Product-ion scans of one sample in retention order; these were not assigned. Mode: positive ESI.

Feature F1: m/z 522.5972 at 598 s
# 50-100%
522.601
# 15-50%
184.072
# 0-15%
91.052; 132.102; 171.114; 258.103; 261.145; 299.348; 350.370; 520.386

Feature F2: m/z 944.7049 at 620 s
# 50-100%
602.585
# 15-50%
236.238; 264.267; 585.582; 603.590; 926.686
# 0-15%
584.572; 604.600; 605.609; 769.618

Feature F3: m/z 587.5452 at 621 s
# 50-100%
587.551
# 15-50%
585.491
# 0-15%
111.080; 111.119; 122.103; 123.038; 126.060; 150.099; 159.120; 271.149

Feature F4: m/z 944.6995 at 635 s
# 50-100%
602.590
# 15-50%
264.269; 584.585; 603.584; 926.679
# 0-15%
236.237; 585.581; 604.606; 605.608; 742.566

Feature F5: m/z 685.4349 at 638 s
# 50-100%
685.429
# 0-15%
93.071; 123.042; 145.100; 184.078; 250.259; 251.252; 255.119; 377.260; 609.397

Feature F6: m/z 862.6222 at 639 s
# 50-100%
264.268; 520.507
# 15-50%
184.072; 502.496; 521.510; 844.617
# 0-15%
265.276; 504.513; 845.616; 860.620

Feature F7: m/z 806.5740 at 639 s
# 50-100%
184.073
# 0-15%
146.980; 185.075; 264.269; 361.276; 387.288; 625.519; 628.605; 749.507; 750.515

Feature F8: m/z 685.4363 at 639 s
# 50-100%
685.438
# 0-15%
109.146; 195.140; 237.232; 250.255; 293.188; 553.288; 571.500; 681.553; 683.353

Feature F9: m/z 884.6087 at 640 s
# 50-100%
884.614
# 15-50%
184.074
# 0-15%
86.096; 99.098; 163.981; 185.077; 291.187; 758.502; 816.589; 827.561

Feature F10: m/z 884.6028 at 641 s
# 50-100%
884.606
# 15-50%
184.074
# 0-15%
270.974; 361.270; 435.204; 485.281; 509.280; 534.323; 632.512; 818.588

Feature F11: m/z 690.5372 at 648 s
# 50-100%
184.074
# 0-15%
86.097; 185.079; 196.104; 217.007; 346.980; 449.320; 492.270; 687.343; 687.523

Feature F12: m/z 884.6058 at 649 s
# 50-100%
884.605
# 0-15%
97.105; 153.091; 157.082; 184.073; 185.080; 347.105; 524.241; 816.587; 882.764

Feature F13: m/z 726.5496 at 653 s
# 50-100%
184.073
# 15-50%
185.077; 361.274; 362.274; 364.259; 542.489; 666.486; 667.487
# 0-15%
337.275; 726.560

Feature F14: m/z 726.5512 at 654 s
# 50-100%
184.073
# 15-50%
361.270; 542.491; 543.491; 666.481
# 0-15%
186.078; 337.276; 364.258; 587.537; 667.487

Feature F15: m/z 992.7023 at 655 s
# 50-100%
992.698
# 0-15%
399.194; 521.510; 539.525; 667.640; 681.509; 742.564; 790.574; 794.599; 816.578

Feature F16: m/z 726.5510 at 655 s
# 50-100%
184.072; 542.487; 666.481
# 15-50%
186.078; 337.274; 361.272; 363.289; 364.261; 543.489; 667.488

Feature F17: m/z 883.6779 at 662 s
# 50-100%
453.333
# 15-50%
187.036; 454.336
# 0-15%
184.074; 431.351; 455.337

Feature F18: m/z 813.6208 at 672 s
# 50-100%
184.073
# 0-15%
146.981; 185.074; 633.520; 634.525; 757.517; 758.519; 810.600; 811.606; 813.625

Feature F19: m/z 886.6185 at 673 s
# 50-100%
884.610; 886.625
# 15-50%
184.071
# 0-15%
149.132; 163.075; 273.182; 307.305; 323.155; 742.569; 827.581

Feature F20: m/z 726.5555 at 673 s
# 50-100%
184.073; 542.490; 666.478
# 15-50%
185.078; 186.079; 337.274; 361.271; 543.491; 667.494; 726.556

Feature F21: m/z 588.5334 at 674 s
# 50-100%
588.540
# 0-15%
100.113; 123.116; 144.092; 197.041; 264.283; 499.378; 555.480; 572.387; 585.308

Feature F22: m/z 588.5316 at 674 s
# 50-100%
588.534
# 15-50%
585.489
# 0-15%
125.099; 162.136; 184.069; 194.112; 233.229; 283.106; 303.119; 399.202

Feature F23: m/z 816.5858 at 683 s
# 50-100%
184.073; 816.582
# 15-50%
185.078; 757.515; 758.529
# 0-15%
146.981; 633.520; 759.532; 760.531; 761.544

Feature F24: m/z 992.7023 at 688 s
# 50-100%
992.706
# 0-15%
125.096; 310.188; 339.139; 371.235; 461.158; 474.242; 667.630; 790.574; 989.670

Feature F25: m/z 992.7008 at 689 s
# 50-100%
992.700
# 0-15%
128.069; 146.980; 221.114; 253.105; 282.276; 377.147; 654.591; 768.592; 878.486

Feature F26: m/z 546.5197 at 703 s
# 50-100%
546.523
# 0-15%
135.076; 144.089; 153.049; 191.179; 265.142; 488.302; 488.383; 543.383; 544.246

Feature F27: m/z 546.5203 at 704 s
# 50-100%
546.517
# 0-15%
125.080; 129.069; 183.101; 184.074; 207.134; 237.106; 298.338; 446.290; 459.330

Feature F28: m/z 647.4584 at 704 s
# 50-100%
647.451
# 0-15%
113.058; 125.099; 239.085; 265.265; 269.138; 291.113; 341.166; 441.286; 585.451

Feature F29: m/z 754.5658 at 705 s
# 50-100%
710.384; 711.378
# 15-50%
361.274; 709.383; 712.382
# 0-15%
184.070; 203.177; 362.279; 392.291; 713.382

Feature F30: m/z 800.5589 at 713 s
# 50-100%
184.075; 798.642
# 15-50%
798.539; 800.567
# 0-15%
164.011; 185.075; 745.477; 796.620; 797.530; 797.611

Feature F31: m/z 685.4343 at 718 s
# 50-100%
685.433
# 0-15%
98.030; 236.135; 237.110; 295.150; 297.116; 553.334; 557.521; 683.514; 683.557

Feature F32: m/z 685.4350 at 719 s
# 50-100%
685.436
# 0-15%
165.087; 181.083; 223.092; 295.154; 325.153; 365.160; 553.334; 553.406; 683.432

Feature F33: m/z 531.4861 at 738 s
# 50-100%
531.486
# 0-15%
123.081; 150.108; 153.053; 176.114; 183.063; 237.107; 239.063; 358.155; 462.116

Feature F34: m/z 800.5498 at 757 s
# 50-100%
184.073
# 15-50%
621.482; 745.482
# 0-15%
86.098; 164.007; 185.076; 757.509; 796.514; 797.523; 798.540

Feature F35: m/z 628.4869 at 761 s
# 50-100%
560.499
# 15-50%
123.076; 561.506
# 0-15%
81.031; 123.039; 193.082; 310.168; 327.173; 385.198; 562.493

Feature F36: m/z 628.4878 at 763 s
# 50-100%
560.499
# 15-50%
561.501
# 0-15%
137.056; 178.100; 183.069; 197.078; 211.094; 237.113; 239.089; 269.134

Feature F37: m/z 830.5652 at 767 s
# 50-100%
184.074; 647.495; 771.487; 830.570
# 15-50%
146.979; 648.504; 649.515; 772.497; 773.500
# 0-15%
625.511

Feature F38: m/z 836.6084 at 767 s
# 50-100%
184.072
# 15-50%
768.583
# 0-15%
146.981; 253.097; 651.528; 653.544; 775.526; 776.535; 834.597; 836.613

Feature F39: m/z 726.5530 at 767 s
# 50-100%
184.072; 542.486; 666.485
# 15-50%
146.979; 195.099; 361.270; 381.182; 543.488; 667.486; 726.560

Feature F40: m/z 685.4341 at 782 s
# 50-100%
685.435
# 0-15%
137.056; 184.076; 238.219; 243.055; 255.118; 267.117; 358.210; 623.284; 683.534

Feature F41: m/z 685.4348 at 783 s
# 50-100%
685.435
# 0-15%
165.054; 193.086; 195.094; 209.078; 379.173; 496.273; 552.333; 609.393; 683.429

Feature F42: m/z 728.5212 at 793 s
# 50-100%
184.073; 542.489; 666.481
# 15-50%
146.981; 543.493; 545.451; 667.482; 669.446; 725.552; 728.521

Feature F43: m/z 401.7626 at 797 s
# 50-100%
184.072
# 15-50%
125.000
# 0-15%
189.005; 237.987; 255.999; 264.267; 271.979; 274.012; 293.147; 335.165

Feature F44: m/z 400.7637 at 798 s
# 50-100%
184.072
# 15-50%
256.002
# 0-15%
93.071; 185.077; 264.267; 274.008; 335.163; 354.190; 355.193; 379.245

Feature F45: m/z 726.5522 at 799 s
# 50-100%
184.072
# 15-50%
146.981; 185.076; 337.269; 542.491; 543.494; 666.482; 667.484
# 0-15%
361.270; 726.557

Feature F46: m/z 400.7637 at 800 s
# 50-100%
184.073; 256.001
# 15-50%
104.107; 274.012; 335.165; 355.193; 370.241
# 0-15%
264.267; 265.271; 347.184

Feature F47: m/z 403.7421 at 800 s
# 50-100%
184.073
# 15-50%
86.096; 174.988; 221.960; 258.005; 321.203; 327.161; 355.188; 359.165; 360.166

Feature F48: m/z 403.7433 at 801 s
# 50-100%
184.071
# 15-50%
86.097; 214.938; 313.203; 339.224; 343.195; 347.187; 355.190; 357.229; 359.166

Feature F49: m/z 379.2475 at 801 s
# 50-100%
331.213
# 15-50%
93.072; 184.078; 237.992; 256.002; 257.004; 262.253; 274.011; 313.210; 348.238

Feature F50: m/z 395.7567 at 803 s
# 50-100%
343.196
# 15-50%
184.072; 303.183; 331.217; 332.217; 340.223; 344.194; 361.209; 362.234; 367.191

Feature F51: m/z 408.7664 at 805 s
# 50-100%
184.071; 309.145; 311.170; 313.204; 329.178; 331.217; 335.164; 339.219; 343.190; 347.186

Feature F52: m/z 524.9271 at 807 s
# 50-100%
264.269
# 15-50%
126.056; 184.073; 252.265; 258.007; 274.094; 292.100; 339.287; 420.053
# 0-15%
185.164

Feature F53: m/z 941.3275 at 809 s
# 50-100%
229.121; 366.132; 822.256; 835.030; 842.299; 873.095; 902.806; 911.471; 938.988; 939.792

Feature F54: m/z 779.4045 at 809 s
# 50-100%
633.355; 633.859
# 15-50%
86.096; 120.081; 184.075; 361.275; 387.288; 634.356
# 0-15%
520.516; 695.181

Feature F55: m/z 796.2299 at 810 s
# 50-100%
184.073; 794.603
# 15-50%
120.083; 136.075; 228.135; 366.135; 420.061; 776.878; 777.862; 778.893

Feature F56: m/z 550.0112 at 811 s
# 50-100%
115.961; 133.969; 264.266; 526.990
# 15-50%
151.981; 451.287; 452.798; 509.479; 527.485; 536.350

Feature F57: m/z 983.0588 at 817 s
# 50-100%
922.015
# 15-50%
185.162; 923.018
# 0-15%
254.153; 300.145; 472.130; 791.458; 797.075; 838.127; 874.789

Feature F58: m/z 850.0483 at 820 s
# 50-100%
807.998
# 15-50%
809.007; 850.054
# 0-15%
86.094; 217.124; 620.097; 640.259; 661.113; 810.010; 848.477

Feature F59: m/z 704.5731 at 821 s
# 50-100%
184.074
# 0-15%
87.049; 249.154; 355.191; 541.870; 555.277; 570.299; 578.754; 587.935; 649.336

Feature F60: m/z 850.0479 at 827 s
# 50-100%
807.997
# 15-50%
809.004
# 0-15%
252.113; 340.955; 557.312; 586.811; 629.718; 668.180; 808.133; 850.052

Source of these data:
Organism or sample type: Homo sapiens
Mass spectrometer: maXis
Study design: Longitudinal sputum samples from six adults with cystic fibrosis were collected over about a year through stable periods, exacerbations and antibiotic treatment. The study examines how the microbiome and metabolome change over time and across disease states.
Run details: method: Bruker maXis Impact II, C18 reversed-phase LC-MS/MS; material: sputum; clinical group: cystic fibrosis; extract: ethyl acetate and methanol
Project: Longitudinal CF Sputum Samples
Repository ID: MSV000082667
